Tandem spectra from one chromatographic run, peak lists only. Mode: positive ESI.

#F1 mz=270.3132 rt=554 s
270.316 = 100; 147.020 = 5; 153.130 = 5; 86.025 = 4; 159.115 = 4; 202.109 = 4; 235.200 = 3; 208.930 = 3

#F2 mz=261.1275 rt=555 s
261.131 = 100; 175.064 = 95; 189.078 = 20; 188.071 = 20; 170.061 = 11; 176.067 = 9; 148.073 = 8; 259.205 = 8; 156.063 = 6; 258.223 = 6; 233.140 = 6; 87.028 = 5; 145.108 = 5; 173.085 = 4; 174.056 = 4; 93.069 = 4; 157.045 = 4; 147.073 = 4; 202.087 = 4

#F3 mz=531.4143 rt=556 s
101.071 = 100; 528.512 = 18; 529.544 = 16; 529.379 = 13; 529.461 = 12; 231.214 = 12; 528.476 = 10; 432.372 = 7; 198.906 = 6; 267.186 = 6; 97.075 = 6; 177.118 = 6; 367.175 = 6; 131.084 = 6; 172.983 = 6; 317.300 = 5; 335.290 = 5; 517.427 = 5; 165.094 = 5; 195.119 = 5; 201.046 = 5; 331.156 = 5

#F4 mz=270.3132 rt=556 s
270.315 = 100; 141.169 = 4; 239.141 = 2

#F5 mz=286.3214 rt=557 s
173.877 = 100; 175.062 = 69; 284.286 = 67; 284.305 = 56; 284.333 = 46; 147.066 = 42; 244.107 = 40; 114.061 = 36; 284.735 = 29; 268.294 = 28; 85.102 = 25; 189.083 = 25; 190.070 = 25

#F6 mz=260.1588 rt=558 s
175.062 = 100; 147.067 = 12; 176.070 = 11; 188.073 = 11; 90.974 = 6; 258.282 = 5; 133.050 = 4; 164.139 = 3; 174.089 = 3; 196.139 = 3; 257.129 = 3; 148.066 = 3; 147.843 = 3; 242.101 = 3; 185.028 = 3; 190.075 = 3; 174.046 = 2; 200.104 = 2; 175.000 = 2; 184.070 = 2; 174.157 = 2

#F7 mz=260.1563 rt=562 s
175.063 = 100; 188.070 = 25; 176.068 = 15; 147.067 = 12; 90.976 = 11; 118.974 = 7; 258.283 = 6; 158.059 = 5; 130.063 = 4; 170.073 = 4; 146.053 = 4; 174.057 = 4

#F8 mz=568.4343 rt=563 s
565.566 = 100; 310.313 = 95; 282.280 = 94; 566.569 = 59; 283.284 = 30; 327.339 = 26; 309.329 = 24; 311.314 = 18; 299.307 = 11; 175.150 = 11; 281.294 = 10; 322.272 = 6; 157.123 = 6; 209.135 = 6; 537.438 = 6; 300.289 = 6; 328.340 = 6; 165.114 = 5; 233.154 = 5; 547.533 = 5; 145.098 = 5; 565.477 = 5

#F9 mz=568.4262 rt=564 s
565.567 = 100; 282.279 = 71; 310.311 = 62; 566.570 = 58; 568.429 = 39; 299.305 = 25; 283.283 = 25; 281.296 = 21; 327.335 = 18; 311.315 = 12; 300.314 = 9; 309.326 = 8; 264.264 = 7; 566.477 = 7; 209.132 = 7; 181.125 = 6; 284.290 = 6; 169.100 = 5; 444.361 = 5; 143.088 = 5; 328.318 = 5; 566.386 = 5

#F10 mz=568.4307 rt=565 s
310.312 = 100; 282.278 = 80; 565.567 = 56; 568.438 = 24; 566.570 = 22; 311.320 = 17; 283.284 = 15; 299.307 = 10; 284.296 = 9; 95.083 = 9; 309.331 = 9; 327.339 = 9; 201.167 = 8; 297.282 = 7; 177.132 = 7; 197.131 = 7; 444.392 = 7; 281.301 = 6; 107.085 = 5; 165.133 = 5; 132.104 = 5; 222.151 = 5

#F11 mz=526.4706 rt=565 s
140.107 = 100; 297.279 = 19; 265.252 = 17; 523.602 = 17; 509.415 = 13; 225.131 = 11; 298.282 = 11; 524.470 = 10; 141.113 = 9; 526.476 = 9; 81.072 = 8; 295.204 = 8; 83.084 = 7; 150.126 = 7; 95.086 = 6; 524.345 = 6; 131.031 = 6; 359.336 = 6; 424.670 = 6; 283.264 = 6; 524.510 = 6; 119.090 = 6

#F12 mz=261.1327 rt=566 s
175.062 = 100; 261.131 = 27; 176.070 = 19; 188.072 = 15; 189.074 = 7; 134.076 = 6; 130.062 = 6; 241.147 = 5; 147.066 = 5; 179.096 = 5; 162.051 = 5; 213.995 = 4; 146.064 = 4; 177.077 = 3; 165.085 = 2

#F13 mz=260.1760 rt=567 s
175.061 = 100; 188.069 = 45; 146.061 = 19; 176.067 = 18; 147.065 = 14; 258.278 = 12; 169.957 = 10; 188.788 = 9; 240.743 = 9; 219.019 = 8; 162.055 = 8; 134.061 = 7; 158.056 = 7; 189.117 = 6; 202.084 = 6; 174.054 = 6; 258.134 = 6; 104.999 = 6; 212.098 = 6; 177.226 = 5; 190.008 = 5; 189.200 = 4

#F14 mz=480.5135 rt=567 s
480.517 = 100; 477.435 = 9; 256.261 = 5; 133.086 = 4; 270.276 = 4; 98.982 = 4; 311.134 = 4; 478.400 = 4; 266.079 = 4; 478.441 = 4; 478.721 = 3; 228.222 = 3; 310.345 = 3; 213.137 = 3; 312.987 = 3; 267.180 = 3; 405.803 = 3; 426.385 = 3; 466.354 = 3; 340.282 = 3; 422.244 = 3; 433.361 = 2

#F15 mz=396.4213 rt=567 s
396.423 = 100; 75.039 = 11; 385.322 = 11; 394.313 = 10; 165.171 = 9; 81.069 = 9; 203.148 = 9; 307.317 = 7; 174.061 = 6; 325.928 = 6; 377.270 = 6; 158.964 = 6; 354.974 = 6; 359.250 = 6; 394.208 = 6; 378.325 = 5; 353.203 = 5; 394.402 = 5; 175.136 = 4; 230.083 = 4

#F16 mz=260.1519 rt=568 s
175.062 = 100; 188.071 = 23; 176.067 = 19; 189.075 = 10; 258.276 = 9; 146.061 = 7; 167.033 = 7; 85.098 = 6; 233.906 = 6; 158.060 = 5; 89.095 = 5; 204.109 = 5; 200.194 = 5; 175.019 = 5; 202.092 = 4; 187.059 = 4; 177.073 = 3; 202.920 = 3; 232.143 = 3

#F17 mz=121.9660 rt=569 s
121.963 = 100; 105.071 = 20

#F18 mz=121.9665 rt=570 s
121.963 = 100; 83.059 = 67

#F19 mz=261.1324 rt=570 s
175.063 = 100; 261.131 = 41; 147.069 = 21; 146.061 = 17; 188.069 = 15; 176.066 = 12; 149.890 = 10; 120.047 = 8; 159.092 = 8; 163.052 = 7; 125.089 = 6; 201.116 = 6; 174.057 = 6; 257.925 = 5; 120.842 = 5; 202.083 = 5; 177.064 = 4; 165.084 = 4; 167.062 = 4; 133.052 = 3; 242.161 = 3

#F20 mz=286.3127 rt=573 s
286.310 = 100; 284.294 = 4; 241.034 = 3; 197.982 = 3; 186.109 = 3; 246.181 = 3; 238.879 = 2; 141.161 = 2

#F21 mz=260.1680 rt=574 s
260.165 = 100; 175.063 = 17; 188.071 = 4; 176.068 = 3; 147.066 = 2; 146.074 = 1; 258.278 = 1; 130.067 = 1; 162.052 = 1; 85.102 = 1; 189.082 = 1; 90.979 = 1; 217.092 = 1; 201.113 = 1; 215.139 = 1; 190.907 = 1; 232.165 = 1

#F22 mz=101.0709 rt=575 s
101.070 = 100; 100.074 = 17; 101.106 = 3

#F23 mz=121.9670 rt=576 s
121.966 = 100; 105.069 = 10

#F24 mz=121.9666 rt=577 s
121.966 = 100; 82.296 = 6

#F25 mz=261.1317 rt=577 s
261.130 = 100; 175.062 = 78; 188.070 = 24; 147.060 = 14; 146.057 = 13; 176.066 = 13; 189.077 = 9; 91.979 = 8; 161.046 = 8; 177.076 = 7; 222.101 = 7; 215.884 = 6; 158.056 = 6; 219.088 = 5; 166.958 = 5; 115.075 = 5; 174.056 = 5; 258.145 = 4; 222.158 = 4; 134.058 = 4; 220.180 = 3

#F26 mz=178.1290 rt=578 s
119.052 = 100; 109.040 = 82; 147.053 = 71; 107.073 = 68; 135.053 = 58; 136.084 = 47

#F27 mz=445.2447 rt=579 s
445.238 = 100; 443.344 = 40; 399.233 = 27; 443.293 = 26; 442.437 = 13; 165.091 = 10; 443.222 = 10; 443.179 = 9; 341.197 = 8; 398.107 = 7; 285.251 = 7; 291.234 = 7; 402.411 = 7; 223.103 = 7; 181.094 = 6; 167.073 = 5; 107.957 = 5

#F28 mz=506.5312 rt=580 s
506.533 = 100; 503.277 = 22; 504.288 = 11; 268.296 = 11; 269.314 = 7; 257.275 = 7; 503.469 = 6; 504.447 = 5; 504.521 = 5; 269.296 = 4; 271.115 = 4; 464.494 = 4; 214.249 = 4; 399.224 = 4; 144.116 = 4; 381.326 = 4; 109.113 = 4; 116.991 = 4; 168.034 = 4; 123.125 = 3; 474.882 = 3; 98.982 = 3

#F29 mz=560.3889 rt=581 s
126.066 = 100; 124.087 = 69; 560.386 = 47; 515.329 = 37; 125.077 = 34; 125.087 = 34; 557.338 = 23; 232.104 = 21; 415.208 = 19; 281.236 = 18; 507.336 = 18; 133.090 = 16; 205.120 = 16; 139.070 = 14; 399.243 = 14; 457.270 = 14; 492.329 = 14; 325.105 = 14; 362.760 = 14; 440.058 = 14; 557.545 = 14; 558.489 = 14

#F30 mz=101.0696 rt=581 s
101.070 = 100; 100.075 = 11

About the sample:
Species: Homo sapiens
Mass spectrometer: maXis
Study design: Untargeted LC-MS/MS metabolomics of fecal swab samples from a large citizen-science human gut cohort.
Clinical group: unhealthy (not otherwise specified)
Material: feces
Extract: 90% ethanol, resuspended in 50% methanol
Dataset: AmericanGut3K dataset
